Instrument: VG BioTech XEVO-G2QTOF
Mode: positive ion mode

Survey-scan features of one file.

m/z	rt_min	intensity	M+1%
113.017	10.38	4.2e2	-
176.097	10.38	1.3e2	-
91.503	10.39	2.6e2	-
131.533	10.39	2.4e2	-
188.960	10.39	1.7e2	-
190.957	10.40	1.9e2	-
113.012	10.40	1.4e2	-
128.103	10.40	1.2e2	-
101.070	10.40	1.8e2	-
182.960	10.40	2.6e2	-
110.019	10.40	2.1e2	-
184.988	10.41	4.6e2	-
251.142	10.41	1.7e2	-
140.993	10.41	1.5e2	-
143.959	10.41	1.3e2	-
148.063	10.42	1.5e2	-
283.263	10.42	5.4e2	-
186.981	10.42	4.2e2	-
284.911	10.42	1.9e2	-
381.077	10.42	1.2e2	-
195.995	10.43	1.6e2	-
178.990	10.43	1.5e2	-
532.328	10.43	1.3e2	-
611.179	10.43	1.5e2	-
297.238	10.44	1.7e2	-
267.268	10.44	2.6e2	-
223.989	10.45	4.0e2	-
173.133	10.45	2.8e2	-
149.931	10.45	1.8e2	-
624.289	10.45	1.2e2	-
112.522	10.46	2.5e2	-
160.983	10.46	1.6e2	-
173.130	10.46	3.6e2	13
255.211	10.46	3.2e2	-
284.908	10.46	1.8e2	-
281.246	10.46	1.7e2	-
91.502	10.47	2.9e2	-
182.964	10.47	1.5e2	-
301.213	10.47	1.8e2	-
153.128	10.48	1.3e2	-
301.218	10.48	1.8e2	-
532.330	10.48	1.2e2	-
195.992	10.49	1.2e2	-
149.930	10.50	1.8e2	-
140.992	10.50	1.7e2	-
255.214	10.50	2.5e2	-
101.071	10.50	2.2e2	-
110.020	10.50	2.0e2	-
99.514	10.50	1.6e2	-
279.232	10.50	1.5e2	-
101.069	10.50	1.8e2	-
114.016	10.50	1.5e2	-
186.979	10.51	2.6e2	-
267.268	10.51	1.8e2	-
160.983	10.52	1.3e2	-
195.993	10.52	2.1e2	-
255.231	10.52	1.8e2	-
355.103	10.53	1.4e2	-
284.265	10.53	1.4e2	-
188.957	10.56	2.0e2	-
99.512	10.56	1.3e2	-
141.982	10.56	2.2e2	-
163.038	10.57	2.4e2	-
91.504	10.57	2.3e2	-
169.085	10.57	2.2e2	-
190.960	10.57	2.0e2	-
113.016	10.57	3.5e2	-
111.117	10.57	1.3e2	-
199.168	10.58	2.2e2	-
153.124	10.58	1.2e2	-
156.991	10.58	1.4e2	-
279.231	10.59	1.3e2	-
148.062	10.59	1.2e2	-
102.128	10.59	1.2e2	-
140.996	10.59	1.7e2	-
623.244	10.60	2.2e2	-
190.956	10.61	2.3e2	-
169.084	10.61	1.5e2	-
267.273	10.62	2.7e2	-
195.994	10.62	1.7e2	-
132.530	10.62	1.8e2	-
90.501	10.62	1.4e2	-
139.988	10.63	6.1e2	-
283.268	10.63	5.6e2	21
110.019	10.64	2.5e2	-
114.016	10.66	1.4e2	-
284.911	10.66	2.3e2	-
160.096	10.66	1.3e2	-
149.023	10.66	1.2e2	-
140.996	10.67	1.9e2	-
85.076	10.67	1.6e2	-
128.107	10.67	1.3e2	-
131.532	10.68	4.0e2	-
281.248	10.69	1.3e2	-
182.960	10.70	1.9e2	-
110.021	10.70	2.2e2	-
224.159	10.70	1.2e2	-
102.127	10.70	1.2e2	-
109.521	10.70	1.3e2	-
186.981	10.73	4.1e2	-
112.518	10.73	3.6e2	-
149.930	10.73	2.0e2	-
169.085	10.73	1.7e2	-
111.521	10.73	6.0e2	-
91.506	10.73	3.0e2	-
156.987	10.73	1.3e2	-
148.060	10.73	1.2e2	-
224.167	10.74	1.7e2	-
141.982	10.74	2.3e2	-
85.075	10.74	1.9e2	-
130.049	10.74	1.3e2	-
142.987	10.74	1.2e2	-
140.994	10.74	1.7e2	-
112.513	10.74	1.5e2	-
90.506	10.75	7.0e2	-
91.502	10.75	2.9e2	-
139.984	10.75	2.6e2	-
156.990	10.75	1.2e2	-
284.908	10.76	3.1e2	-
223.985	10.76	1.8e2	-
101.069	10.76	2.2e2	-
267.261	10.78	3.1e2	-
111.524	10.78	2.5e2	-
1213.501	10.81	3.9e2	73
297.241	10.81	1.8e2	-
90.503	10.82	1.5e2	-
268.263	10.82	1.3e2	-
171.148	10.83	1.8e2	-
268.277	10.83	1.3e2	-
188.962	10.83	2.1e2	-
255.237	10.84	4.6e2	-
547.370	10.84	1.6e2	-
622.301	10.84	1.3e2	-
263.240	10.85	3.0e2	-
279.240	10.85	1.2e2	-
128.105	10.85	1.7e2	-
553.434	10.85	1.7e2	-
275.264	10.85	1.2e2	-
299.262	10.85	1.2e2	-
591.368	10.88	2.8e2	-
710.432	10.88	2.8e2	-
570.458	10.88	2.6e2	-
438.384	10.88	2.3e2	-
251.185	10.88	1.6e2	-
645.211	10.88	1.3e2	-
255.229	10.89	4.9e2	-
224.161	10.89	4.8e2	-
297.242	10.89	4.7e2	-
153.129	10.89	4.6e2	-
223.988	10.89	2.6e2	-
241.215	10.89	2.1e2	-
449.112	10.89	1.8e2	-
265.249	10.89	1.6e2	-
213.226	10.89	1.5e2	-
123.117	10.89	1.3e2	-
731.362	10.90	6.9e2	-
321.221	10.90	3.2e2	-
411.216	10.90	2.4e2	-
284.912	10.90	2.1e2	-
268.083	10.90	2.0e2	-
381.076	10.90	1.9e2	-
509.403	10.90	1.8e2	-
111.115	10.90	1.6e2	-
422.354	10.90	1.2e2	-
267.232	10.90	1.2e2	-
459.315	10.91	4.6e2	-
352.322	10.91	3.3e2	-
623.258	10.91	3.1e2	-
620.272	10.91	3.1e2	-
249.262	10.91	2.5e2	-
624.269	10.91	2.3e2	-
723.457	10.91	1.9e2	-
422.382	10.91	1.8e2	-
335.200	10.91	1.6e2	-
279.231	10.92	6.2e2	-
622.285	10.92	5.7e2	-
624.282	10.92	2.9e2	-
547.358	10.92	2.5e2	-
235.136	10.92	1.8e2	-
182.961	10.92	1.4e2	-
658.504	10.92	1.4e2	-
113.015	10.92	1.2e2	-
377.327	10.93	5.8e2	32
149.024	10.93	5.7e2	-
415.284	10.93	3.9e2	-
615.405	10.93	2.8e2	-
299.256	10.93	2.6e2	-
136.019	10.93	2.3e2	-
599.409	10.93	2.1e2	-
592.387	10.93	1.7e2	-
699.412	10.93	1.4e2	-
89.503	10.93	1.3e2	-
110.019	10.94	6.9e2	-
181.124	10.94	3.8e2	-
503.332	10.94	3.4e2	-
526.433	10.94	3.3e2	30
610.266	10.94	2.5e2	-
617.428	10.94	2.3e2	-
109.101	10.94	1.9e2	-
301.033	10.94	1.6e2	-
